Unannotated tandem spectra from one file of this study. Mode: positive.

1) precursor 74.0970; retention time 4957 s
pk 44.0506 27 / pk 45.0575 7 / pk 46.0657 100 / pk 56.9347 4 /
pk 74.0969 31

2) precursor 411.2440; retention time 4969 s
pk 109.9811 9 / pk 113.9762 11 / pk 127.9873 6 / pk 141.9710 50 /
pk 142.0068 8 / pk 155.9864 63 / pk 170.0018 84 / pk 184.0178 57 /
pk 198.0332 69 / pk 208.0542 6 / pk 212.0489 100 / pk 226.0649 79 /
pk 239.0721 9 / pk 240.0806 88 / pk 252.0805 6 / pk 253.0872 14 /
pk 254.0959 49 / pk 267.1048 18 / pk 268.1106 35 / pk 281.1183 18 /
pk 282.1268 22 / pk 295.1349 14 / pk 296.1448 9 / pk 309.1498 10 /
pk 324.2283 8 / pk 337.1819 7 / pk 338.1921 12 / pk 339.1966 18

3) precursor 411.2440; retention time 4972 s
pk 71.0863 6 / pk 109.9812 9 / pk 113.9757 12 / pk 127.9883 7 /
pk 141.9704 45 / pk 142.0071 6 / pk 155.9865 77 / pk 170.0019 85 /
pk 184.0177 60 / pk 198.0334 68 / pk 212.0492 100 / pk 226.0648 88 /
pk 238.0635 6 / pk 240.0807 65 / pk 253.0889 11 / pk 254.0962 45 /
pk 267.1035 13 / pk 268.1120 29 / pk 281.1190 19 / pk 282.1275 17 /
pk 295.1350 11 / pk 296.1432 6 / pk 309.1497 10 / pk 324.2307 10 /
pk 336.1754 10 / pk 337.1803 7 / pk 338.1937 10 / pk 339.1965 11

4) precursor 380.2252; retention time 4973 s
pk 307.2474 32 / pk 335.1663 14 / pk 337.1820 42 / pk 339.1971 100 /
pk 340.2023 4

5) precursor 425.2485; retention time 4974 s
pk 129.0002 5 / pk 141.9962 4 / pk 155.0163 4 / pk 157.0318 4 /
pk 158.9749 11 / pk 160.9904 29 / pk 171.0473 4 / pk 172.9910 26 /
pk 175.0053 24 / pk 183.0469 7 / pk 187.0058 13 / pk 189.0221 9 /
pk 197.0619 4 / pk 201.0209 7 / pk 203.0373 5 / pk 215.0373 6 /
pk 229.0506 4 / pk 231.0683 5 / pk 239.1101 7 / pk 243.0691 5 /
pk 245.0853 5 / pk 257.0856 4 / pk 259.0997 8 / pk 271.1007 4 /
pk 273.1180 4 / pk 342.1988 5 / pk 343.1940 100 / pk 344.1960 9

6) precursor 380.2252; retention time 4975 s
pk 307.2480 37 / pk 335.1673 12 / pk 337.1825 43 / pk 339.1983 100 /
pk 340.2009 7

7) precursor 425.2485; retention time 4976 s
pk 129.0002 4 / pk 155.0164 4 / pk 157.0312 5 / pk 158.9749 11 /
pk 158.9915 5 / pk 160.9902 26 / pk 169.0315 6 / pk 171.0473 7 /
pk 172.9911 20 / pk 175.0060 26 / pk 183.0474 5 / pk 187.0059 16 /
pk 189.0209 18 / pk 197.0654 4 / pk 201.0218 8 / pk 203.0349 3 /
pk 211.0778 5 / pk 215.0378 4 / pk 231.0677 4 / pk 239.1102 3 /
pk 243.0698 5 / pk 245.0844 7 / pk 259.1002 4 / pk 271.0998 4 /
pk 287.1281 4 / pk 341.1780 4 / pk 343.1946 100 / pk 344.1965 7

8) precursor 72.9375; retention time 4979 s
pk 43.0359 3 / pk 45.0340 19 / pk 53.0390 4 / pk 55.9346 72 /
pk 72.9371 100

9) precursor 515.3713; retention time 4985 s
pk 247.1661 100 / pk 265.1770 61 / pk 273.1814 49 / pk 274.1845 3 /
pk 291.1931 26 / pk 293.2115 3 / pk 484.1534 4 / pk 515.3695 10

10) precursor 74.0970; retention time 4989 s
pk 42.0335 7 / pk 44.0498 43 / pk 46.0655 100 / pk 74.0972 19

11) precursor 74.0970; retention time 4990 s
pk 44.0499 30 / pk 45.0579 6 / pk 46.0657 100 / pk 74.0966 21

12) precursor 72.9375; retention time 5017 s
pk 43.0186 13 / pk 45.0335 10 / pk 46.0651 5 / pk 55.9347 83 /
pk 56.0501 4 / pk 72.9374 100

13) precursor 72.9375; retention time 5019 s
pk 43.0547 6 / pk 45.0341 18 / pk 55.9347 85 / pk 72.9370 100

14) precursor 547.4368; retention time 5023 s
pk 67.0543 4 / pk 165.0907 3 / pk 231.1739 7 / pk 237.1844 5 /
pk 255.2103 5 / pk 271.2058 4 / pk 279.2282 8 / pk 291.2314 8 /
pk 331.2636 9 / pk 363.3198 3 / pk 379.2976 11 / pk 383.3275 5 /
pk 395.2957 5 / pk 397.3091 65 / pk 398.3129 5 / pk 413.3398 8 /
pk 415.3201 60 / pk 416.3248 5 / pk 433.3309 100 / pk 434.3334 11 /
pk 493.4016 19 / pk 511.4128 21 / pk 512.4133 3 / pk 529.4232 33 /
pk 530.4237 4 / pk 547.4297 15

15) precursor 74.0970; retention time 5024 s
pk 44.0502 35 / pk 46.0657 100 / pk 57.9346 5 / pk 58.0650 3 /
pk 74.0969 31

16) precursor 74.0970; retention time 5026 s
pk 44.0503 40 / pk 45.0573 3 / pk 46.0655 100 / pk 74.0968 26

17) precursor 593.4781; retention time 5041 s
pk 57.0699 6 / pk 67.0555 6 / pk 81.0699 11 / pk 83.0851 6 /
pk 95.0852 11 / pk 97.0999 8 / pk 109.1015 7 / pk 121.0991 8 /
pk 123.1166 5 / pk 125.0962 8 / pk 137.1330 6 / pk 139.1117 4 /
pk 171.1019 5 / pk 185.1162 6 / pk 277.2134 9 / pk 279.2313 19 /
pk 295.2281 8 / pk 307.2262 6 / pk 389.3412 11 / pk 403.3587 10 /
pk 435.3454 4 / pk 461.3603 4 / pk 539.4457 4 / pk 557.4564 15 /
pk 558.4615 6 / pk 575.4669 43 / pk 576.4752 8 / pk 593.4725 100

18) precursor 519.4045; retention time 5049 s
pk 239.1616 100 / pk 240.1642 5 / pk 303.2284 20 / pk 519.4001 28

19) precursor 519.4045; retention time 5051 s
pk 239.1613 100 / pk 240.1647 6 / pk 303.2288 18 / pk 519.4011 17

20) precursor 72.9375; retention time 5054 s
pk 43.0181 3 / pk 43.0531 5 / pk 44.0130 4 / pk 44.9976 4 /
pk 45.0342 10 / pk 45.0531 3 / pk 55.9347 73 / pk 72.9372 100

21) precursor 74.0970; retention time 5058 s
pk 44.0499 30 / pk 45.0578 4 / pk 46.0656 100 / pk 57.9353 4 /
pk 74.0966 14

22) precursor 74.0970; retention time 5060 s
pk 44.0504 37 / pk 45.0579 7 / pk 46.0655 100 / pk 74.0966 18

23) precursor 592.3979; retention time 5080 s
pk 151.0754 3 / pk 279.2333 3 / pk 389.3419 8 / pk 416.3640 100 /
pk 417.3663 15 / pk 557.4540 12 / pk 575.4637 3

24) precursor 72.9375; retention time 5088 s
pk 42.0334 5 / pk 45.0348 12 / pk 55.0538 5 / pk 55.9346 100 /
pk 72.9371 71

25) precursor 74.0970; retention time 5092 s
pk 42.0340 9 / pk 44.0499 31 / pk 46.0659 100 / pk 74.0967 19

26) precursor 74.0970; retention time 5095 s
pk 44.0499 37 / pk 45.0574 7 / pk 46.0658 100 / pk 74.0964 13

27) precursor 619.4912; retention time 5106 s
pk 46.0659 1 / pk 339.2502 15 / pk 340.2545 1 / pk 619.4903 100

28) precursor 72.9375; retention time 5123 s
pk 43.0182 3 / pk 44.0495 4 / pk 45.0339 12 / pk 55.9346 72 /
pk 72.9371 100

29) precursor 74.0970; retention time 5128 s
pk 42.0344 6 / pk 44.0501 30 / pk 46.0655 100 / pk 74.0972 22

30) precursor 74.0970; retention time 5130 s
pk 44.0501 38 / pk 45.0577 5 / pk 46.0657 100 / pk 57.9351 3 /
pk 74.0968 15

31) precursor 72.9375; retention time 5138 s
pk 45.0335 13 / pk 55.9348 93 / pk 72.9373 100

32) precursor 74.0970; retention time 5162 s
pk 44.0502 34 / pk 45.0573 6 / pk 46.0657 100 / pk 74.0965 17

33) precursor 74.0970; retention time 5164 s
pk 44.0501 23 / pk 45.0578 5 / pk 46.0658 100 / pk 74.0964 29

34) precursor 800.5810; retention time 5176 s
pk 184.0733 80 / pk 782.5681 100 / pk 783.5703 17 / pk 800.5779 4

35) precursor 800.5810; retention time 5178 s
pk 184.0734 79 / pk 782.5679 100 / pk 783.5693 16 / pk 800.5762 4

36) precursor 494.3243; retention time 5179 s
pk 57.0706 8 / pk 253.0416 11 / pk 309.1044 29 / pk 365.1669 100 /
pk 366.1702 7 / pk 421.2301 38 / pk 422.2332 4 / pk 477.2911 7

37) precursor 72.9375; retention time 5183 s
pk 43.0189 5 / pk 45.0339 17 / pk 55.9345 84 / pk 56.0491 3 /
pk 72.9373 100

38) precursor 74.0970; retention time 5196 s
pk 44.0503 24 / pk 46.0656 100 / pk 74.0966 12

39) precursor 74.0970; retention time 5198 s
pk 44.0500 29 / pk 46.0657 100 / pk 57.9348 3 / pk 74.0967 18

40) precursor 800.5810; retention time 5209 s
pk 184.0732 91 / pk 782.5681 100 / pk 783.5701 20 / pk 800.5765 7

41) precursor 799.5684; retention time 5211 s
pk 184.0734 100 / pk 185.0757 5 / pk 781.5552 37 / pk 782.5677 89 /
pk 799.5649 5

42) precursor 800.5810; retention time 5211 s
pk 184.0735 86 / pk 782.5681 100 / pk 783.5703 18 / pk 800.5768 6

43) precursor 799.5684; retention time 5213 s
pk 184.0733 100 / pk 185.0766 12 / pk 781.5563 96 / pk 782.5662 42 /
pk 799.5656 10

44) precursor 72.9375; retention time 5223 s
pk 42.0352 5 / pk 43.0193 6 / pk 44.0140 3 / pk 45.0128 5 /
pk 45.0339 12 / pk 55.9347 75 / pk 72.9370 100

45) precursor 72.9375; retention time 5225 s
pk 45.0341 18 / pk 55.9348 100 / pk 72.9370 96

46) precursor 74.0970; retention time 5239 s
pk 44.0500 36 / pk 46.0657 100 / pk 56.9356 4 / pk 74.0963 13

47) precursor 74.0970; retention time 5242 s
pk 44.0498 19 / pk 46.0656 100 / pk 74.0958 14

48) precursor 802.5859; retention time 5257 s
pk 184.0732 76 / pk 219.1736 17 / pk 220.1774 8 / pk 784.5844 100 /
pk 785.5866 17 / pk 802.5928 3

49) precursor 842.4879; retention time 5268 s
pk 184.0726 7 / pk 514.2603 6 / pk 556.2354 3 / pk 560.2666 7 /
pk 796.4803 100 / pk 797.4822 21

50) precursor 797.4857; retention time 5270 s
pk 44.0505 2 / pk 82.0728 2 / pk 86.0953 3 / pk 104.1072 6 /
pk 184.0731 18 / pk 235.0018 2 / pk 278.9999 1 / pk 514.2227 2 /
pk 514.2601 6 / pk 515.2640 12 / pk 516.2524 2 / pk 536.2365 2 /
pk 556.2310 2 / pk 557.2405 6 / pk 560.2666 2 / pk 561.2709 9 /
pk 562.2680 1 / pk 662.3555 2 / pk 723.5327 5 / pk 751.4733 7 /
pk 751.8140 2 / pk 753.4860 2 / pk 765.4694 2 / pk 779.5779 4 /
pk 780.5576 1 / pk 781.9682 2 / pk 788.4655 1 / pk 797.4832 100

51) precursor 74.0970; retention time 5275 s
pk 44.0504 21 / pk 45.0579 11 / pk 46.0654 100 / pk 46.5092 3 /
pk 74.0970 24

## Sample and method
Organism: Homo sapiens
MS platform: 6545 Q-TOF LC/MS
Dose: 10 uL injection
Project: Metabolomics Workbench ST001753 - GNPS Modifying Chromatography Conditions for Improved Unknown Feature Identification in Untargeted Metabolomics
